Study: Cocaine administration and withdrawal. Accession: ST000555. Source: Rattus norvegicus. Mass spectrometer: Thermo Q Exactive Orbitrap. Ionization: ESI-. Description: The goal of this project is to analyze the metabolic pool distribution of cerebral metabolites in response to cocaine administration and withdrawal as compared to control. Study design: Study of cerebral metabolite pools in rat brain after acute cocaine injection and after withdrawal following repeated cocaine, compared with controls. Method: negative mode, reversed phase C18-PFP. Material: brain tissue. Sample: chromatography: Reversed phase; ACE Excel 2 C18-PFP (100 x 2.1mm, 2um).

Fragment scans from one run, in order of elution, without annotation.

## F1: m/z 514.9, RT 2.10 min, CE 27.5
over 50% at m/z 188.0; 326.1.
10 to 50% at m/z 236.1.
up to 10% at m/z 144.0; 164.0; 278.2.

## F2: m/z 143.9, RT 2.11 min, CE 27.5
over 50% at m/z 144.0.
up to 10% at m/z 99.0; 125.1.

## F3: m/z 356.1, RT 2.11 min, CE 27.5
over 50% at m/z 194.0.

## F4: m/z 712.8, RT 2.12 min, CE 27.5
over 50% at m/z 356.1.

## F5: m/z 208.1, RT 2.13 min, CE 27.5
over 50% at m/z 164.1.
10 to 50% at m/z 120.0.
up to 10% at m/z 119.0; 121.0; 145.0; 146.1; 165.2; 189.0; 190.1.

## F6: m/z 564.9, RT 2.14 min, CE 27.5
over 50% at m/z 356.1.
up to 10% at m/z 194.1.

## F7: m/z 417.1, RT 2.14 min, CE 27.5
over 50% at m/z 208.1.
up to 10% at m/z 207.0; 292.1.

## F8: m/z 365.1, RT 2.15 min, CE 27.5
over 50% at m/z 275.0.
10 to 50% at m/z 203.2; 317.1.
up to 10% at m/z 245.2; 287.1; 305.1; 347.1.

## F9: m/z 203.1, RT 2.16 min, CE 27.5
over 50% at m/z 159.1.
10 to 50% at m/z 116.0; 142.0.
up to 10% at m/z 173.1; 186.1.

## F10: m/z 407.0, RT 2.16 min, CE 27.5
over 50% at m/z 203.2.

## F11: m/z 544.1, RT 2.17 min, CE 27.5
over 50% at m/z 203.1.

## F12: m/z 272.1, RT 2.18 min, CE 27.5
over 50% at m/z 192.0.
10 to 50% at m/z 254.1.
up to 10% at m/z 153.1; 190.0; 193.0; 210.2.

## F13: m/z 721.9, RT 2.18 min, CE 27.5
over 50% at m/z 518.2.
10 to 50% at m/z 517.1; 702.9.
up to 10% at m/z 427.3; 618.8; 676.4; 691.2; 704.2; 711.4.

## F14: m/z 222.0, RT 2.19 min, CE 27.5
over 50% at m/z 178.0.

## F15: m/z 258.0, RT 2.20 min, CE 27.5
over 50% at m/z 178.0.
up to 10% at m/z 179.1; 194.2; 213.0.

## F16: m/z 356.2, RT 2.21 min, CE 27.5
over 50% at m/z 194.2.

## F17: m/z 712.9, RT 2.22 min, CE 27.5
over 50% at m/z 356.1.

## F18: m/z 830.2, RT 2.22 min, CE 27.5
over 50% at m/z 812.1.
10 to 50% at m/z 473.2; 651.0; 790.1; 799.2; 813.0; 821.0.
up to 10% at m/z 333.1; 456.0; 472.2; 717.2; 718.2; 791.0; 797.3; 800.0; 808.0.

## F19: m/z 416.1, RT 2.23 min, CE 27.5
over 50% at m/z 399.1.
10 to 50% at m/z 373.2; 398.3.
up to 10% at m/z 372.3; 400.2.

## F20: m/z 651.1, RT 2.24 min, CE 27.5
over 50% at m/z 641.9.
10 to 50% at m/z 590.0; 619.8; 620.5; 633.1.
up to 10% at m/z 558.9; 568.0; 581.1; 582.0; 590.9; 633.9; 642.9.

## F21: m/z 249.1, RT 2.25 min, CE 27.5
over 50% at m/z 130.9.
up to 10% at m/z 74.0; 113.0; 174.1; 205.1.

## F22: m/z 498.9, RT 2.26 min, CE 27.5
over 50% at m/z 249.1.

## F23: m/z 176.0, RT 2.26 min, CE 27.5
over 50% at m/z 176.0.
up to 10% at m/z 131.0; 132.0; 148.1.

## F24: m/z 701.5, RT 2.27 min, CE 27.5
over 50% at m/z 589.8; 692.5.
10 to 50% at m/z 568.0; 590.5; 670.6; 677.3; 677.9; 683.5.
up to 10% at m/z 426.3; 559.1; 581.2; 633.1; 661.6; 671.5; 678.7; 679.7; 684.5.

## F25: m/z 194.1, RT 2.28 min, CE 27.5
over 50% at m/z 122.9; 194.1.
10 to 50% at m/z 135.0.
up to 10% at m/z 122.1; 124.0.

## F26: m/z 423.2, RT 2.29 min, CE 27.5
over 50% at m/z 217.0.
10 to 50% at m/z 218.1; 379.2.
up to 10% at m/z 261.0; 378.6; 380.2.

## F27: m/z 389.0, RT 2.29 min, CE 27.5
over 50% at m/z 194.0.

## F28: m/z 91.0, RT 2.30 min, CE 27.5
over 50% at m/z 90.9.
up to 10% at m/z 59.0; 71.0; 72.9; 89.0.

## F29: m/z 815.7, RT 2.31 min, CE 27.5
over 50% at m/z 784.7; 797.7; 806.5.
10 to 50% at m/z 775.6; 785.5; 788.6; 793.4; 794.2; 798.5.
up to 10% at m/z 426.3; 446.3; 685.4; 762.6; 763.6; 771.7; 776.5; 789.5; 791.7.

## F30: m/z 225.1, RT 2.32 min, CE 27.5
over 50% at m/z 82.9; 207.1.
10 to 50% at m/z 81.0; 143.0; 209.1.
up to 10% at m/z 83.8; 124.9; 144.0; 181.1; 192.0; 208.2; 225.2.

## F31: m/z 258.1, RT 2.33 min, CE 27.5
over 50% at m/z 199.0.
up to 10% at m/z 145.1; 170.0; 178.0; 240.1.

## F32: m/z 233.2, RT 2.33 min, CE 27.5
over 50% at m/z 162.0.
10 to 50% at m/z 163.1.
up to 10% at m/z 174.1; 189.2; 190.1; 204.1; 205.2; 206.1; 216.1; 233.3.

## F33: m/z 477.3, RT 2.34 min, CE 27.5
over 50% at m/z 377.2.
10 to 50% at m/z 378.1.

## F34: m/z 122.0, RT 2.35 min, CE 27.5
over 50% at m/z 121.9.
10 to 50% at m/z 77.9.
up to 10% at m/z 77.0.

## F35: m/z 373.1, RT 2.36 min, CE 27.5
over 50% at m/z 148.9; 223.0.
10 to 50% at m/z 355.0; 356.0.
up to 10% at m/z 206.1; 285.2; 311.3; 312.3; 328.2; 329.2; 330.1; 346.2; 354.1.

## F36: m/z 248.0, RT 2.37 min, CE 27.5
over 50% at m/z 204.0.
10 to 50% at m/z 133.9.

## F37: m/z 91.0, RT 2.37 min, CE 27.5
over 50% at m/z 90.9.
up to 10% at m/z 59.0; 71.0; 88.9.

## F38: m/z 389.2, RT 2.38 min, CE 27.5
over 50% at m/z 307.1; 309.1.
10 to 50% at m/z 233.1; 263.1; 265.2; 277.0; 289.2; 308.3; 310.2.
up to 10% at m/z 195.0; 215.1; 234.2; 245.1; 248.0; 264.1; 278.1; 345.3; 374.1.

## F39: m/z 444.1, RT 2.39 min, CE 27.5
over 50% at m/z 400.1; 427.1.
10 to 50% at m/z 192.1; 207.1; 383.2.
up to 10% at m/z 190.0; 283.2.

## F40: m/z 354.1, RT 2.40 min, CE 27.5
over 50% at m/z 192.0.

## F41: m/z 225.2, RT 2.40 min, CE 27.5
over 50% at m/z 82.9; 207.0.
10 to 50% at m/z 80.9; 143.0; 192.0.
up to 10% at m/z 84.0; 125.0; 144.0; 180.0; 181.2; 182.1; 193.0; 208.1; 209.1.

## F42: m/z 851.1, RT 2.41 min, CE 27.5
over 50% at m/z 820.2; 833.1.
10 to 50% at m/z 499.1; 741.2; 821.0; 829.1; 834.0; 842.0.
up to 10% at m/z 272.2; 517.3; 719.1; 742.0; 750.0; 811.0; 811.8; 827.3; 830.1; 842.7.

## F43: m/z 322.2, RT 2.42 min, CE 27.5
over 50% at m/z 160.0.
up to 10% at m/z 161.0.

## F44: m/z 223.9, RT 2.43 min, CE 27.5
over 50% at m/z 192.0.

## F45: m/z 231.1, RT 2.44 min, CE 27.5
over 50% at m/z 74.0; 156.0.
up to 10% at m/z 157.0; 187.0; 188.1.

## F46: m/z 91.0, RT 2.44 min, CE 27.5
over 50% at m/z 90.9.
up to 10% at m/z 58.9; 70.9; 89.0.

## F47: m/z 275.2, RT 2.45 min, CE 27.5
over 50% at m/z 127.0.
10 to 50% at m/z 109.0; 147.1; 231.2.
up to 10% at m/z 128.0; 148.0; 230.1; 232.3; 257.0.

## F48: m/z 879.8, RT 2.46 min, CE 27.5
over 50% at m/z 848.6; 861.6.
10 to 50% at m/z 849.7; 857.8; 862.5; 870.7.
up to 10% at m/z 544.2; 554.4; 647.5; 770.6; 797.6; 840.0; 852.6; 853.3; 855.7; 856.6; 859.7; 863.1.

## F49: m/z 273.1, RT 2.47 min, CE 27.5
over 50% at m/z 229.0.
up to 10% at m/z 230.1.

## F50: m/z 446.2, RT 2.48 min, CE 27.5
over 50% at m/z 366.1.
10 to 50% at m/z 364.2; 367.1.
up to 10% at m/z 334.1; 355.2; 401.1; 402.2; 428.2.

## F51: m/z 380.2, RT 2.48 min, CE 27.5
over 50% at m/z 363.1.
10 to 50% at m/z 364.1.

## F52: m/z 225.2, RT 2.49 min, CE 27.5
over 50% at m/z 83.0; 207.1.
10 to 50% at m/z 81.0; 125.0; 142.9; 192.0.
up to 10% at m/z 84.0; 144.1; 181.1; 208.2; 209.1.

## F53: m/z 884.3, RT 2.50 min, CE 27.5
over 50% at m/z 773.6.
10 to 50% at m/z 764.7.
up to 10% at m/z 755.5; 774.6; 865.7; 866.4.

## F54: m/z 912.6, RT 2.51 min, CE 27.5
over 50% at m/z 801.6.
10 to 50% at m/z 792.7; 802.5.
up to 10% at m/z 793.4.

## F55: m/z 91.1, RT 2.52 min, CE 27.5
over 50% at m/z 90.9.
up to 10% at m/z 58.9; 71.0; 89.0.

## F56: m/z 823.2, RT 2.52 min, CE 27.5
over 50% at m/z 791.7; 804.6; 813.7.
10 to 50% at m/z 782.6; 792.6; 800.5; 801.2; 805.5.
up to 10% at m/z 426.3; 446.4; 544.2; 692.6; 773.3; 783.4; 795.7; 796.6; 798.7; 806.2.

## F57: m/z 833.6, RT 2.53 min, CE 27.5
over 50% at m/z 802.6; 811.6; 815.7.
10 to 50% at m/z 803.5; 812.5; 816.6; 824.4.
up to 10% at m/z 446.3; 448.3; 760.3; 780.4; 790.5; 793.8; 804.3; 806.8; 809.7; 814.3; 825.4.

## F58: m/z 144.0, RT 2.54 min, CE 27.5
over 50% at m/z 144.0.
up to 10% at m/z 99.1; 125.0.

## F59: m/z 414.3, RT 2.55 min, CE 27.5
over 50% at m/z 397.2.
10 to 50% at m/z 190.1; 251.1; 341.1; 353.2; 355.1; 370.1; 396.2; 398.2.
up to 10% at m/z 192.1; 293.1; 294.1; 334.2; 338.0; 342.1; 352.3; 354.1; 371.1.

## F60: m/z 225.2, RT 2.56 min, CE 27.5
over 50% at m/z 83.0; 207.1.
10 to 50% at m/z 81.0; 143.0; 209.0.
up to 10% at m/z 84.0; 125.0; 181.2; 192.1; 208.1; 210.2.

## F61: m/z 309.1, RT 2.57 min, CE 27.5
over 50% at m/z 265.0.
up to 10% at m/z 266.0.

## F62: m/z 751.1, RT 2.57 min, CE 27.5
over 50% at m/z 504.2; 732.9; 733.5; 742.0.
10 to 50% at m/z 377.2; 407.1; 474.2; 505.3; 719.8; 720.5; 727.0; 729.0; 734.2.
up to 10% at m/z 506.1; 556.3; 604.0; 706.5; 728.0.

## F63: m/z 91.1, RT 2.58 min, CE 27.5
over 50% at m/z 90.9.
up to 10% at m/z 59.0; 70.9; 88.9.

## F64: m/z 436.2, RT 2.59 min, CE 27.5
over 50% at m/z 419.0.
10 to 50% at m/z 420.1.
up to 10% at m/z 245.1; 341.1; 360.2; 363.1; 377.1.

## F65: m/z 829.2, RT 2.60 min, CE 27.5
over 50% at m/z 414.1.
up to 10% at m/z 341.2; 353.1; 397.0; 812.0.

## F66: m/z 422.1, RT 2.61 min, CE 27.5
over 50% at m/z 405.0.
10 to 50% at m/z 378.0.
up to 10% at m/z 334.2; 379.2; 406.2.

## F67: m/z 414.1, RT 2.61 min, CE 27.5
over 50% at m/z 397.1.
10 to 50% at m/z 190.1; 341.1; 353.2; 396.2.
up to 10% at m/z 192.0; 275.2; 293.2; 294.2; 323.1; 334.2; 338.1; 342.1; 354.2; 355.1; 370.1; 378.1; 398.1.

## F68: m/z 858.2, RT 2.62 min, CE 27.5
over 50% at m/z 827.2.
10 to 50% at m/z 748.1; 828.0; 836.1; 840.0; 840.7; 849.1.
up to 10% at m/z 426.4; 517.2; 726.0; 748.9; 757.1; 818.0; 818.7; 834.5; 837.0; 841.9.

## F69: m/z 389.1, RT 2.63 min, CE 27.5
over 50% at m/z 307.1.
10 to 50% at m/z 263.2; 289.1; 308.1.
up to 10% at m/z 195.1; 230.1; 231.2; 233.1; 245.2; 248.1; 264.2; 274.1; 290.2; 292.1; 309.1.

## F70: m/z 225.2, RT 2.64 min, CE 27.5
over 50% at m/z 82.9.
10 to 50% at m/z 81.0; 143.0; 207.2.
up to 10% at m/z 84.0; 125.0; 181.0; 208.1; 209.1.

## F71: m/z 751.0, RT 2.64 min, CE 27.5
over 50% at m/z 504.1; 720.2; 733.1; 741.8.
10 to 50% at m/z 377.0; 407.2; 474.3; 505.3; 727.0; 729.0; 733.9; 736.5; 737.3; 742.5.
up to 10% at m/z 578.8; 595.4; 698.2; 711.1.

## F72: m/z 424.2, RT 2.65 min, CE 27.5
over 50% at m/z 407.1.
10 to 50% at m/z 379.0; 406.2.
up to 10% at m/z 201.2; 380.1; 405.2; 408.1.

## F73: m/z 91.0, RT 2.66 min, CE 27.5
over 50% at m/z 90.9.
up to 10% at m/z 59.0; 71.0; 89.0.

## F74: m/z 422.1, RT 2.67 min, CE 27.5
over 50% at m/z 405.0.
10 to 50% at m/z 378.0.
up to 10% at m/z 334.1; 406.2.
